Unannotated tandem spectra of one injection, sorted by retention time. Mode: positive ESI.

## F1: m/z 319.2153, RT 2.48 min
107.048	5
108.076	7
129.106	7
188.127	100
189.132	13
261.125	6
267.032	6
283.198	6
304.121	6
317.104	20

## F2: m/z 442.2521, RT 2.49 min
120.077	65
201.130	43
226.115	49
242.066	43
248.154	100
292.172	84
293.180	43
380.224	80
398.238	87
421.738	53

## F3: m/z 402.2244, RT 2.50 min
103.039	33
110.079	13
177.109	17
201.122	13
235.113	24
240.125	14
253.175	14
367.195	26
369.421	16
385.207	100

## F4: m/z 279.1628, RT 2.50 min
120.082	100
121.085	15
129.056	12
183.906	9
214.075	13
235.088	14
235.162	11
237.985	8
243.119	11
258.103	13

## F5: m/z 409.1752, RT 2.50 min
120.078	9
158.042	7
188.073	7
252.140	11
257.172	8
262.144	9
295.156	8
333.224	8
383.180	10
407.194	100

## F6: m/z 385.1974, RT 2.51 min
89.061	13
103.039	6
133.084	21
147.067	5
177.112	13
265.164	7
283.171	5
327.204	5
339.190	5
371.226	100

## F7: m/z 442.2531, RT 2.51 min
160.094	54
173.078	29
193.095	29
204.125	93
211.109	41
248.146	28
292.180	100
396.226	28
398.240	88
435.125	34

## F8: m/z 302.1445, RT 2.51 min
103.036	26
144.070	38
159.092	23
216.121	23
229.118	23
246.133	32
260.058	29
278.041	23
285.126	100
300.190	31

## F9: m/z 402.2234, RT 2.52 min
103.039	12
104.043	8
133.085	9
175.101	6
177.113	15
191.091	7
235.120	8
367.191	4
385.207	100
386.207	19

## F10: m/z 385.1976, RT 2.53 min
85.029	68
163.093	62
167.075	100
175.141	68
177.115	66
191.096	66
305.701	80
313.152	87
371.223	89
383.252	69

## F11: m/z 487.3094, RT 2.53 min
199.138	7
204.122	16
248.152	23
264.176	12
292.174	17
336.201	16
414.273	6
424.248	6
442.265	100
443.264	29

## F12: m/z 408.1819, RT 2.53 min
107.051	56
177.111	54
181.134	53
188.128	57
246.045	67
279.099	100
290.059	72
317.109	60
330.680	64
372.168	66

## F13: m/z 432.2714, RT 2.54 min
89.061	21
133.087	28
134.088	6
177.114	19
221.138	7
228.120	18
415.253	100
416.257	18
417.257	6
430.263	7

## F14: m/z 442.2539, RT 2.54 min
115.054	50
171.092	71
204.121	73
205.127	58
248.148	100
292.172	96
380.879	53
413.685	57
414.267	50
440.241	71

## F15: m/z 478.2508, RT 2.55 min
86.094	57
133.059	52
134.094	49
147.072	56
224.081	49
228.115	100
271.117	68
459.247	56
471.235	61
476.304	57

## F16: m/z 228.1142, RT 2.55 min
138.101	86
172.133	92
183.113	100
186.946	79
186.960	61
187.954	67
188.125	63

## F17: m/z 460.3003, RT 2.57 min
89.059	13
133.086	31
177.112	20
221.138	6
265.161	3
415.258	100
416.258	22
417.256	4
442.259	10

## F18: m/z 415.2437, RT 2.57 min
89.060	40
133.086	100
177.111	69
210.111	9
221.140	20
228.118	14
265.168	8
283.173	13
371.225	13
397.246	7

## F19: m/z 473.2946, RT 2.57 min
218.142	100
262.168	55
306.194	50
350.217	55
394.261	34
414.280	35
429.235	69
455.242	43
456.287	88
457.303	60

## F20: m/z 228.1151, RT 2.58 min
166.088	14
183.076	49
183.108	39
187.959	53
189.047	85
205.085	100
209.119	11

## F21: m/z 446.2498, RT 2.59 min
89.057	17
103.041	31
129.099	13
133.084	17
177.109	27
235.118	16
411.221	13
415.256	15
429.231	100
430.234	19

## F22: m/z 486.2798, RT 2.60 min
160.096	65
192.095	44
204.121	58
247.101	56
248.147	100
292.179	59
380.230	83
438.999	42
442.267	68
468.282	61

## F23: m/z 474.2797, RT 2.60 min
218.139	65
262.165	23
306.190	35
350.217	23
394.242	36
415.258	41
438.271	19
456.281	42
457.282	23
474.286	100

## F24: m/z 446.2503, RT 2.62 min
103.037	12
133.086	7
175.091	8
177.108	13
207.114	7
383.235	8
384.234	6
429.233	100
429.283	7
430.241	12

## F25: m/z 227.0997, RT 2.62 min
158.117	39
177.957	49
183.083	80
189.028	68
204.927	40
209.156	100
227.101	73

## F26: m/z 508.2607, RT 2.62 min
110.067	36
145.053	47
147.025	37
153.102	36
211.058	38
300.127	37
486.464	48
489.285	100
491.298	40
505.732	42

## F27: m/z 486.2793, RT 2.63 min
188.126	23
204.123	46
248.148	60
249.144	13
292.176	100
336.201	39
380.224	24
442.266	17
470.253	14
480.791	13

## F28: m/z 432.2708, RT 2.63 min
89.060	4
133.086	13
177.112	9
228.120	11
265.163	3
415.253	100
416.258	16

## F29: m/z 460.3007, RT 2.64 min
111.040	9
132.102	7
133.094	7
158.115	8
256.114	9
414.284	7
415.251	100
416.259	8
442.260	23
443.258	8

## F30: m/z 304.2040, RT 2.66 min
86.093	8
95.085	8
107.086	8
158.102	7
215.127	100
215.160	11
216.130	14
269.786	7
287.195	8
300.141	9

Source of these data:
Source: Homo sapiens
MS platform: maXis
Preparation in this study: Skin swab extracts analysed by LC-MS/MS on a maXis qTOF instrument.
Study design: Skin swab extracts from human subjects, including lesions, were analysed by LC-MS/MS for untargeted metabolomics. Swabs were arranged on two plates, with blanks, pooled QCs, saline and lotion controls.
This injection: material: skin swab extract
Title: skin swabs
Tags: skin swabs, lesions
